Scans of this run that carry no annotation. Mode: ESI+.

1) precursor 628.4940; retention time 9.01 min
[pk 628.4988 100; pk 415.2527 36; pk 416.2563 20; pk 270.2395 17; pk 133.0844 13; pk 335.1902 11; pk 625.2585 11; pk 613.4614 11; pk 270.2715 10; pk 371.2240 10]

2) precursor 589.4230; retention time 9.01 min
[pk 589.4272 100; pk 587.3857 3; pk 335.1856 3; pk 373.2838 3; pk 177.1142 2; pk 193.7744 2; pk 316.2266 2; pk 352.2317 2; pk 372.2329 2; pk 586.3575 2]

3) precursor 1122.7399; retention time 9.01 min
[pk 1122.7444 100; pk 1120.7318 12; pk 309.2254 5; pk 763.4653 5; pk 627.8560 4; pk 451.3258 4; pk 814.9854 4; pk 1085.9364 3]

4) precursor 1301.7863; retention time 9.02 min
[pk 581.3547 100; pk 549.3284 62; pk 242.1393 44; pk 550.3302 33; pk 325.1761 32; pk 582.3565 22; pk 452.2759 20; pk 142.0856 20; pk 1301.8021 18; pk 453.2815 17]

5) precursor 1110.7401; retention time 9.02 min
[pk 1110.7506 100; pk 1108.7372 68; pk 1107.7263 33; pk 1106.7062 18; pk 137.0961 10; pk 394.2705 10; pk 527.7833 9; pk 525.3553 8; pk 1088.7788 8; pk 1100.7655 7]

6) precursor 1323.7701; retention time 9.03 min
[pk 1323.7767 100; pk 581.3584 3; pk 1238.7225 3; pk 1239.7273 3; pk 325.1775 3; pk 582.3542 3; pk 549.3231 3; pk 242.1389 3; pk 550.3279 2; pk 452.2741 2]

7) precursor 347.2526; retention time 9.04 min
[pk 347.2554 100; pk 345.2347 12; pk 141.0644 10; pk 299.1981 9; pk 329.1705 8; pk 185.0784 7; pk 267.1587 7; pk 333.1263 6; pk 249.1161 6; pk 207.0535 5]

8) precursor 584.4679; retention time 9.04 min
[pk 584.4738 100; pk 371.2254 80; pk 550.2484 54; pk 549.2477 39; pk 582.2846 33; pk 372.2313 27; pk 335.1858 25; pk 133.0840 21; pk 317.1786 17; pk 341.2188 16]

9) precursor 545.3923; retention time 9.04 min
[pk 545.3991 100; pk 317.1764 17; pk 507.2367 16; pk 335.1868 15; pk 128.1051 9; pk 319.1838 8; pk 227.1789 8; pk 521.2554 7; pk 114.1106 7; pk 293.1831 7]

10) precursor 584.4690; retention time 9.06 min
[pk 371.2278 100; pk 584.4716 75; pk 549.2481 38; pk 133.0846 33; pk 567.4413 23; pk 477.2198 23; pk 550.2510 23; pk 335.1880 21; pk 177.1110 17; pk 372.2277 16]

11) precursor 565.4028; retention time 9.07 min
[pk 565.4078 100; pk 371.2271 75; pk 133.0866 33; pk 563.3540 22; pk 372.2312 18; pk 177.1113 17; pk 535.3980 14; pk 476.2227 13; pk 477.2251 13; pk 265.1620 13]

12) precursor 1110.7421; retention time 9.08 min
[pk 1110.7505 100; pk 1108.7275 20; pk 1107.7200 10; pk 1106.7129 9; pk 549.4828 3; pk 1084.2677 3; pk 361.7201 3; pk 235.1572 3; pk 296.1887 2; pk 1089.7632 2]

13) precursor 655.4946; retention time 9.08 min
[pk 459.2805 100; pk 325.1772 17; pk 177.1110 15; pk 133.0854 14; pk 460.2838 14; pk 371.2275 11; pk 335.1197 10; pk 357.2026 9; pk 317.1804 9; pk 221.1359 9]

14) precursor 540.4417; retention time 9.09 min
[pk 327.1992 100; pk 328.2037 32; pk 537.2465 29; pk 538.2431 23; pk 523.4330 22; pk 510.2630 21; pk 537.2083 15; pk 509.2471 15; pk 168.1009 15; pk 329.2090 13]

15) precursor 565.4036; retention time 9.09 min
[pk 371.2257 100; pk 565.4066 64; pk 478.2306 25; pk 563.8581 21; pk 523.2668 19; pk 477.2295 17; pk 372.2263 14; pk 133.0857 12; pk 177.1120 11; pk 309.1845 11]

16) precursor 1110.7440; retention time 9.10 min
[pk 1110.7491 100; pk 1108.7250 13; pk 1107.7130 9; pk 551.5145 4; pk 1106.7257 3; pk 975.4893 3; pk 156.1035 3; pk 273.1971 3; pk 351.2435 3; pk 535.2056 3]

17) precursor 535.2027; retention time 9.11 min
[pk 535.2075 100; pk 437.2166 11; pk 463.2420 9; pk 384.7983 9; pk 509.2507 9; pk 533.4100 9; pk 533.3438 8; pk 282.1565 8; pk 198.1310 8; pk 167.1113 8]

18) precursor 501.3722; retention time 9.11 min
[pk 501.3736 100; pk 133.0896 4; pk 445.1781 4; pk 499.3384 3]

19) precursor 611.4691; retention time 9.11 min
[pk 415.2533 100; pk 416.2542 31; pk 133.0844 28; pk 177.1115 19; pk 371.2184 14; pk 265.1586 10; pk 417.2589 10; pk 221.1340 8; pk 121.1044 6; pk 149.1346 6]

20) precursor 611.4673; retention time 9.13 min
[pk 415.2534 100; pk 416.2581 25; pk 177.1122 22; pk 133.0850 17; pk 371.2352 11; pk 221.1373 10; pk 309.1934 7; pk 343.2166 6; pk 299.9909 6; pk 348.2496 5]

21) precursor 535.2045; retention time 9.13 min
[pk 509.2516 100; pk 305.0599 97; pk 437.2238 89; pk 450.1962 71; pk 421.2035 70; pk 508.2065 68; pk 506.2805 66; pk 327.1984 63; pk 510.2481 62; pk 533.3386 60]

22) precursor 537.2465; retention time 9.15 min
[pk 537.2496 100; pk 509.2545 33; pk 327.2021 25; pk 133.0863 10; pk 535.2333 9; pk 409.2350 8; pk 328.2064 7; pk 510.2563 7; pk 410.2345 6; pk 437.2321 6]

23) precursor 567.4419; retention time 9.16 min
[pk 371.2274 100; pk 565.4025 58; pk 372.2303 42; pk 133.0857 31; pk 177.1100 26; pk 523.2642 24; pk 565.2365 16; pk 283.1710 15; pk 327.2012 15; pk 221.1369 12]

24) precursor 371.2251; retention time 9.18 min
[pk 369.2972 100; pk 369.2411 12; pk 121.0630 12; pk 326.3024 10; pk 163.1477 7; pk 329.2007 6; pk 312.1891 5; pk 256.2892 5; pk 293.1687 5]

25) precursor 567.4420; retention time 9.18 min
[pk 371.2254 100; pk 565.4059 58; pk 177.1115 34; pk 372.2289 19; pk 133.0838 18; pk 327.1996 9; pk 353.2205 7; pk 565.2355 7; pk 564.3640 6; pk 283.1729 6]

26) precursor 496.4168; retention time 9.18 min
[pk 283.1741 100; pk 284.1801 24; pk 496.4215 13; pk 177.1094 13; pk 133.0860 12; pk 179.0702 11; pk 60.9815 7; pk 179.1223 7; pk 197.0829 7; pk 393.2167 7]

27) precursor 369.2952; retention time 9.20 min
[pk 369.2979 100; pk 367.2282 9; pk 327.3154 5; pk 247.2466 4; pk 289.2128 4; pk 333.7006 4; pk 325.2119 4; pk 199.1825 3; pk 367.3524 3]

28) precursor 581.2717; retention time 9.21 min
[pk 371.2277 100; pk 549.2487 71; pk 550.2482 37; pk 372.2298 26; pk 177.1130 22; pk 568.4433 22; pk 325.2686 21; pk 476.2159 20; pk 133.0873 15; pk 567.4406 12]

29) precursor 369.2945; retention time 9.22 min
[pk 369.2964 100; pk 367.2219 10; pk 218.1121 4; pk 212.1490 3; pk 143.0011 3]

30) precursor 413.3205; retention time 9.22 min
[pk 413.3237 100; pk 355.2596 11; pk 105.0714 6; pk 373.1876 4; pk 134.0970 4; pk 397.3288 4; pk 145.1031 4; pk 273.1464 4; pk 213.1230 3; pk 411.2455 3]

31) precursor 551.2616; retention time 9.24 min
[pk 551.2633 100; pk 549.2467 60; pk 533.2518 21; pk 521.2521 20; pk 522.2529 14; pk 523.2681 9; pk 493.2538 8; pk 460.2239 8; pk 449.2314 7; pk 534.2565 6]

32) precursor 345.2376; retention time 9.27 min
[pk 345.2391 100; pk 343.2221 11; pk 171.1164 6; pk 120.1020 4; pk 157.1017 4; pk 217.1262 3]

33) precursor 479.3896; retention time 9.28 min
[pk 283.1751 100; pk 284.1786 18; pk 177.1149 15; pk 133.0834 15; pk 378.2994 7; pk 239.1440 7; pk 477.2311 6; pk 266.1705 5; pk 134.0956 5; pk 141.0078 5]

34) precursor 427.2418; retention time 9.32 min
[pk 427.2449 100; pk 425.3070 16; pk 167.1064 10; pk 230.1460 7; pk 189.0163 6; pk 127.0137 6]

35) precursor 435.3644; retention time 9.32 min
[pk 239.1482 100; pk 240.1498 24; pk 133.0866 13; pk 311.1883 10; pk 177.1145 9; pk 329.1986 8; pk 417.3109 7; pk 336.2630 6; pk 241.1498 5; pk 433.2783 5]

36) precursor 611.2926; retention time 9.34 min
[pk 611.2957 100; pk 609.2706 60; pk 535.2347 17; pk 592.2634 10; pk 499.2055 9; pk 531.2429 9; pk 537.2499 9; pk 503.2462 9; pk 191.1129 9; pk 550.2574 8]

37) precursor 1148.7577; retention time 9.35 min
[pk 1148.7632 100; pk 549.2430 9; pk 203.1131 6; pk 550.2567 4; pk 643.2455 4]

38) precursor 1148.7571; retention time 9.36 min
[pk 1148.7688 100; pk 549.2448 13; pk 412.2776 9; pk 550.2451 8; pk 393.2993 7; pk 567.2631 7; pk 290.1400 7; pk 156.1117 7; pk 1128.7949 5; pk 614.2604 5]

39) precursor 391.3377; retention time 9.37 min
[pk 195.1212 100; pk 151.0976 17; pk 133.0834 12; pk 139.0497 11; pk 159.1185 8; pk 157.0950 7; pk 178.1093 6; pk 134.0865 6; pk 196.1314 6; pk 149.0195 6]

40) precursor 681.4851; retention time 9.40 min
[pk 681.4902 100; pk 679.3986 15; pk 306.1248 9; pk 317.1474 9; pk 283.0893 9; pk 671.7311 8; pk 399.7543 8; pk 527.8007 8; pk 332.0579 7; pk 353.2668 6]

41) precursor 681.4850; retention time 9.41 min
[pk 681.4911 100; pk 353.2784 7; pk 369.2388 7; pk 651.4803 6; pk 679.4068 6; pk 652.5014 5; pk 538.2474 5; pk 589.4456 5; pk 345.2396 5; pk 351.2030 5]

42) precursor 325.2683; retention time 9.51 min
[pk 325.2701 100; pk 277.2129 35; pk 285.2048 9; pk 179.1453 7; pk 109.0994 7; pk 241.1929 7; pk 259.2096 7; pk 151.1091 6; pk 323.1609 6; pk 193.1563 6]

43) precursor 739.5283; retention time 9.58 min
[pk 739.5320 100; pk 191.1032 7; pk 709.5203 7; pk 737.4127 5; pk 537.3203 5; pk 374.1488 4; pk 475.2497 4; pk 536.2283 4; pk 173.0931 4; pk 503.3407 4]

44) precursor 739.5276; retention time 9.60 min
[pk 739.5316 100; pk 709.5145 11; pk 710.5276 4; pk 709.6224 2; pk 421.2563 1; pk 170.1252 1; pk 470.2201 1; pk 168.0691 1; pk 455.1451 1; pk 358.2070 1]

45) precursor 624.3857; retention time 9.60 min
[pk 624.3879 100; pk 565.4046 41; pk 343.1907 21; pk 566.4168 14; pk 504.2463 12; pk 493.2551 12; pk 538.2560 11; pk 503.2436 11; pk 567.4130 11; pk 539.2562 10]

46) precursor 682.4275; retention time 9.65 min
[pk 682.4276 100; pk 623.4492 41; pk 624.4501 14; pk 191.1096 12; pk 135.0797 10; pk 679.4216 10; pk 594.4360 9; pk 593.4347 7; pk 625.4440 7; pk 185.1356 6]

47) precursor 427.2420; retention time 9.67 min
[pk 427.2464 100; pk 425.2852 94; pk 98.9853 15; pk 325.2729 13; pk 223.1575 9; pk 291.1705 9; pk 260.2399 8; pk 287.7496 8; pk 301.1353 8; pk 208.1335 8]

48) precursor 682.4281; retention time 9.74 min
[pk 682.4319 100; pk 623.4462 63; pk 624.4496 31; pk 135.0807 15; pk 137.0963 14; pk 191.1069 13; pk 173.0959 12; pk 679.4134 11; pk 593.4345 10; pk 209.1146 9]

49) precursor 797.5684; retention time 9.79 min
[pk 797.5707 100; pk 767.5544 14; pk 500.2839 7; pk 184.0686 5; pk 429.3053 5; pk 493.2890 5; pk 583.2519 4; pk 100.1131 4; pk 403.2817 4; pk 768.5636 4]

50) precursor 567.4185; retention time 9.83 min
[pk 567.4232 100; pk 564.2678 23; pk 565.2674 18; pk 464.2216 11; pk 280.1593 11; pk 524.7946 8; pk 207.0678 8; pk 493.2559 8; pk 503.2876 7; pk 565.3417 7]

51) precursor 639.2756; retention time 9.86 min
[pk 639.2772 100; pk 538.2562 34; pk 521.2462 22; pk 566.2504 22; pk 565.2477 21; pk 451.2138 16; pk 465.2268 16; pk 548.2467 15; pk 637.3028 12; pk 537.2545 12]

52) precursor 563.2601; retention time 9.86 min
[pk 563.2657 100; pk 535.2626 26; pk 506.2290 18; pk 507.2702 17; pk 385.3126 12; pk 249.1918 10; pk 447.2066 10; pk 489.2297 9; pk 402.7588 9; pk 476.2085 9]

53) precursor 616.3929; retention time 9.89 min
[pk 588.3983 100; pk 589.4074 33; pk 590.4130 23; pk 394.2400 18; pk 169.1240 13; pk 364.2818 9; pk 547.2352 9; pk 613.3171 9; pk 395.2465 8; pk 421.2621 8]

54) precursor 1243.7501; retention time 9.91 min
[pk 522.3188 100; pk 183.1000 50; pk 523.3241 42; pk 266.1369 41; pk 393.2394 35; pk 298.1653 33; pk 425.2623 30; pk 308.1968 23; pk 946.6012 21; pk 945.6033 18]

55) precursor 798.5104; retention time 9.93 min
[pk 798.5143 100; pk 739.5325 52; pk 740.5353 16; pk 184.0723 15; pk 741.5352 5; pk 796.6106 4; pk 767.5568 4; pk 147.1160 4; pk 766.5039 4; pk 399.2121 4]

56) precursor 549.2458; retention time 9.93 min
[pk 549.2471 100; pk 221.1272 15; pk 521.2478 15; pk 433.1989 12; pk 462.2378 11; pk 421.2361 10; pk 136.0663 10; pk 478.8026 9; pk 127.1466 9; pk 531.2352 9]

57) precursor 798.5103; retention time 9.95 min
[pk 798.5148 100; pk 739.5314 41; pk 740.5358 26; pk 741.5444 8; pk 709.5173 4; pk 768.4982 4; pk 426.2617 3; pk 184.0698 3; pk 767.4928 3; pk 710.5214 3]

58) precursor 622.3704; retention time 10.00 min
[pk 622.3738 100; pk 550.2530 5; pk 592.3643 5; pk 411.3242 4; pk 595.4539 4; pk 193.0855 3; pk 531.2303 3; pk 299.1522 3; pk 377.8932 3; pk 613.8754 3]

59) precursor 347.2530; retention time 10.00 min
[pk 347.2547 100; pk 95.0894 9; pk 72.0843 9; pk 164.0761 9; pk 155.1099 9; pk 162.1710 8; pk 292.2664 8; pk 252.2259 6; pk 156.1367 6; pk 261.2183 5]

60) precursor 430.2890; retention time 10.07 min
[pk 430.2921 100; pk 428.2774 13; pk 428.3194 12; pk 427.3358 12; pk 402.3696 8; pk 105.0723 8; pk 262.1363 8; pk 373.2798 6; pk 327.2336 6; pk 427.2993 6]

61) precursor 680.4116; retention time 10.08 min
[pk 680.4153 100; pk 351.2885 24; pk 650.4069 13; pk 678.2283 7; pk 622.3676 7; pk 648.3875 6; pk 678.4817 6; pk 352.2892 6; pk 677.3420 6; pk 403.2253 6]

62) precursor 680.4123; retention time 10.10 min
[pk 680.4173 100; pk 351.2849 10; pk 677.2276 9; pk 622.3749 8; pk 677.4963 7; pk 678.4802 6; pk 623.3851 5; pk 650.4071 4; pk 423.3504 4; pk 542.1918 4]

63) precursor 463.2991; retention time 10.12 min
[pk 463.3018 100; pk 219.0922 11; pk 427.3553 8; pk 445.3661 8; pk 421.2990 7; pk 347.1777 7; pk 207.1162 6; pk 461.3107 6; pk 105.0695 6; pk 165.1733 6]

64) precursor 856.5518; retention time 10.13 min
[pk 856.5565 100; pk 797.5750 18; pk 798.5723 15; pk 799.5848 9; pk 551.2671 7; pk 463.2957 7; pk 401.1383 6; pk 553.2891 6; pk 184.0798 6; pk 538.2598 5]

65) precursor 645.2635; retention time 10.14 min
[pk 645.2676 100; pk 537.2255 32; pk 538.2295 15; pk 627.2683 12; pk 301.2056 12; pk 581.2214 10; pk 601.2739 10; pk 642.1880 10; pk 643.4368 8; pk 315.2026 7]

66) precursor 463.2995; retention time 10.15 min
[pk 463.3015 100; pk 421.3124 11; pk 219.0883 5; pk 155.0975 4; pk 275.1815 4; pk 389.8792 4; pk 212.1236 4; pk 445.3685 4; pk 176.1534 4; pk 186.1298 4]

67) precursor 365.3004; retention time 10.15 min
[pk 365.3023 100; pk 363.1782 11; pk 147.1160 11; pk 323.2581 9; pk 363.2997 9; pk 111.1143 8; pk 101.0666 8; pk 317.2008 8; pk 169.0995 6; pk 155.0883 6]

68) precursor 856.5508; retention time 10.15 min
[pk 856.5572 100; pk 797.5715 27; pk 767.5655 17; pk 798.5693 9; pk 439.3189 8; pk 799.5802 8; pk 853.4957 8; pk 854.5321 8; pk 440.3158 8; pk 380.2864 7]

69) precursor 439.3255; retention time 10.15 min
[pk 439.3285 100; pk 199.0583 24; pk 181.0492 12; pk 105.0683 9; pk 436.3472 8; pk 180.1015 7; pk 182.0498 7; pk 333.1746 7; pk 326.2580 6; pk 109.0647 6]

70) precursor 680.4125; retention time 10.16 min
[pk 680.4166 100; pk 650.4056 6; pk 653.4966 4; pk 648.3889 2; pk 651.4082 2; pk 654.4968 1; pk 137.0959 1; pk 469.3618 1; pk 203.1798 1; pk 437.3459 1]

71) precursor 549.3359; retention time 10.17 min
[pk 549.3389 100; pk 463.2147 21; pk 189.0553 12; pk 464.2150 10; pk 377.1920 8; pk 546.3771 8; pk 461.2415 7; pk 537.2557 7; pk 179.0695 7; pk 379.2062 7]

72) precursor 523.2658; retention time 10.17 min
[pk 523.2694 100; pk 435.2158 21; pk 521.2566 20; pk 436.2162 15; pk 450.2412 9; pk 477.2588 8; pk 447.2179 8; pk 451.2440 8; pk 495.2751 8; pk 421.2405 7]

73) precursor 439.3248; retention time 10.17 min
[pk 439.3297 100; pk 181.0497 41; pk 199.0603 22; pk 135.0428 20; pk 109.0641 13; pk 200.0580 12; pk 315.2344 11; pk 437.2238 11; pk 421.1115 8; pk 115.9472 8]

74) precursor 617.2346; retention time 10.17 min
[pk 617.2363 100; pk 472.2243 41; pk 590.4119 37; pk 498.2002 25; pk 544.2062 25; pk 543.2027 25; pk 499.2129 18; pk 591.4219 17; pk 497.1974 17; pk 545.2120 16]

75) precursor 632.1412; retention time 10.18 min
[pk 632.1438 100; pk 629.4377 13; pk 251.0923 12; pk 91.0534 12; pk 551.4260 11; pk 313.2037 10; pk 189.1346 10; pk 552.4302 10; pk 234.1866 8; pk 269.0940 8]

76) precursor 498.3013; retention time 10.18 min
[pk 434.2492 100; pk 466.2717 83; pk 402.2243 63; pk 105.0698 46; pk 180.0835 46; pk 248.1441 37; pk 232.1142 36; pk 258.1284 35; pk 199.1337 34; pk 249.1587 34]

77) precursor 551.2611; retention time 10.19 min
[pk 551.2639 100; pk 549.3389 32; pk 463.2124 11; pk 435.2528 7; pk 522.2294 7; pk 537.2448 6; pk 478.2333 6; pk 507.2743 5; pk 464.2118 5; pk 521.2460 5]

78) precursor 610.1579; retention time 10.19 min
[pk 610.1602 100; pk 564.1582 59; pk 566.1541 44; pk 565.1670 27; pk 548.1195 17; pk 567.1563 14; pk 582.1697 14; pk 269.1085 13; pk 482.1474 12; pk 206.0972 12]

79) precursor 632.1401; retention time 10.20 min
[pk 632.1442 100; pk 313.2051 17; pk 630.4073 15; pk 437.3395 14; pk 331.2142 14; pk 269.1043 12; pk 373.2699 12; pk 133.0998 11; pk 548.2475 11; pk 175.1499 11]

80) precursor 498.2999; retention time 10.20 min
[pk 121.1029 100; pk 206.0961 66; pk 434.2549 66; pk 191.1812 64; pk 137.0964 62; pk 203.1793 60; pk 180.0811 54; pk 119.0515 54; pk 466.2731 54; pk 107.0818 45]

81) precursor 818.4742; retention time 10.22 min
[pk 818.4781 100; pk 426.2637 93; pk 427.2643 31; pk 759.9512 24; pk 463.3035 16; pk 776.4518 14; pk 815.5572 13; pk 807.9945 13; pk 775.9489 12; pk 807.4822 11]

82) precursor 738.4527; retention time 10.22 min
[pk 738.4559 100; pk 380.2894 11; pk 708.4440 9; pk 381.2992 5; pk 379.2785 4; pk 680.4178 4; pk 709.4478 4; pk 375.2341 4; pk 382.3030 4; pk 181.0904 3]

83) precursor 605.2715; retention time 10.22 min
[pk 605.2726 100; pk 603.2581 43; pk 603.3715 39; pk 602.3606 35; pk 531.2358 29; pk 533.2478 18; pk 487.2544 15; pk 532.2397 15; pk 444.2306 9; pk 246.1479 9]

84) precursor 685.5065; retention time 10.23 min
[pk 683.5060 100; pk 682.4162 20; pk 685.5099 12; pk 681.4191 8; pk 683.4208 8; pk 653.4933 7]

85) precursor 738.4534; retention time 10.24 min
[pk 738.4568 100; pk 708.4465 10; pk 709.4512 5; pk 572.3882 4; pk 385.2692 3; pk 571.3803 3; pk 680.4197 3; pk 706.4352 3; pk 107.0880 3; pk 735.5082 3]

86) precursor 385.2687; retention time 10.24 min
[pk 385.2690 100; pk 366.3371 11; pk 383.3115 11; pk 338.3050 10; pk 383.2731 8; pk 219.2098 6; pk 121.1045 6; pk 311.2906 5; pk 265.2594 4; pk 368.3360 4]

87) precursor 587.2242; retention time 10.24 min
[pk 587.2297 100; pk 485.2315 36; pk 513.2289 31; pk 483.2147 24; pk 529.2131 21; pk 455.2235 19; pk 484.2228 19; pk 585.3839 16; pk 511.2123 16; pk 545.2501 15]

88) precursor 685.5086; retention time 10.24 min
[pk 683.5062 100; pk 685.5106 12; pk 682.4172 9; pk 653.4965 6; pk 681.4207 5; pk 683.4192 5]

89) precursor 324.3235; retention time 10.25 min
[pk 324.3253 100; pk 322.3180 11; pk 180.0867 9; pk 184.1704 8; pk 139.1137 7; pk 156.1395 7; pk 265.2635 6; pk 138.0335 5; pk 181.1559 5; pk 196.1191 5]

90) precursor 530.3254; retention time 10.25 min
[pk 447.2138 100; pk 507.2738 90; pk 474.2395 74; pk 461.2699 63; pk 435.2558 59; pk 505.2561 46; pk 515.2426 40; pk 180.0864 35; pk 506.2427 35; pk 433.2138 28]

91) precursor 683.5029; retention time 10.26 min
[pk 683.5050 100; pk 680.4156 40; pk 681.4190 22; pk 653.4935 8; pk 654.4981 3]

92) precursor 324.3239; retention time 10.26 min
[pk 324.3257 100; pk 180.0833 11; pk 223.0533 7; pk 119.0492 6; pk 301.1385 6; pk 254.2399 5; pk 265.2551 5; pk 283.2599 4]

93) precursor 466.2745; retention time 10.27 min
[pk 466.2744 100; pk 253.1943 99; pk 464.3022 88; pk 169.1225 68; pk 463.3000 67; pk 431.0164 61; pk 363.3766 52; pk 205.1018 51; pk 374.3058 49; pk 405.3114 48]

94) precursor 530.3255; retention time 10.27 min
[pk 507.2740 100; pk 447.2173 84; pk 435.2531 58; pk 434.2450 31; pk 461.2278 30; pk 506.2305 23; pk 433.2007 18; pk 474.2397 16; pk 463.2852 15; pk 515.2421 12]

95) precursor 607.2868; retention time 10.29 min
[pk 607.2900 100; pk 533.2524 28; pk 535.2666 15; pk 534.2565 7; pk 536.2757 6; pk 461.2358 4; pk 506.2358 4; pk 447.2190 3; pk 460.2207 3; pk 519.2332 2]

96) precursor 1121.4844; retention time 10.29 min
[pk 535.2679 100; pk 536.2719 37; pk 587.2269 14; pk 533.2536 12; pk 589.2403 9; pk 537.2739 7; pk 588.2256 4]

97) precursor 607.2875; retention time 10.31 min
[pk 607.2913 100; pk 533.2549 21; pk 535.2682 17; pk 534.2573 9; pk 536.2744 6; pk 461.2290 4; pk 460.2270 3; pk 507.2722 2; pk 447.2156 2; pk 506.2477 2]

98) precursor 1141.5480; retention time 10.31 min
[pk 535.2697 100; pk 607.2922 55; pk 536.2722 30; pk 608.2944 25; pk 537.2730 8; pk 609.2969 6; pk 533.2585 5]

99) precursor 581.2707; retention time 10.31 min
[pk 581.2700 100; pk 549.2504 27; pk 550.2563 17; pk 509.2050 14; pk 579.2764 13; pk 507.2289 11; pk 503.2644 9; pk 578.2890 9; pk 449.2335 9; pk 476.2125 8]

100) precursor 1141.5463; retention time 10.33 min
[pk 535.2711 100; pk 607.2911 63; pk 536.2731 36; pk 608.2932 30; pk 609.2972 7; pk 537.2761 6; pk 533.2499 4]

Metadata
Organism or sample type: Cyanobacteria
Mass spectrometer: maXis
Preparation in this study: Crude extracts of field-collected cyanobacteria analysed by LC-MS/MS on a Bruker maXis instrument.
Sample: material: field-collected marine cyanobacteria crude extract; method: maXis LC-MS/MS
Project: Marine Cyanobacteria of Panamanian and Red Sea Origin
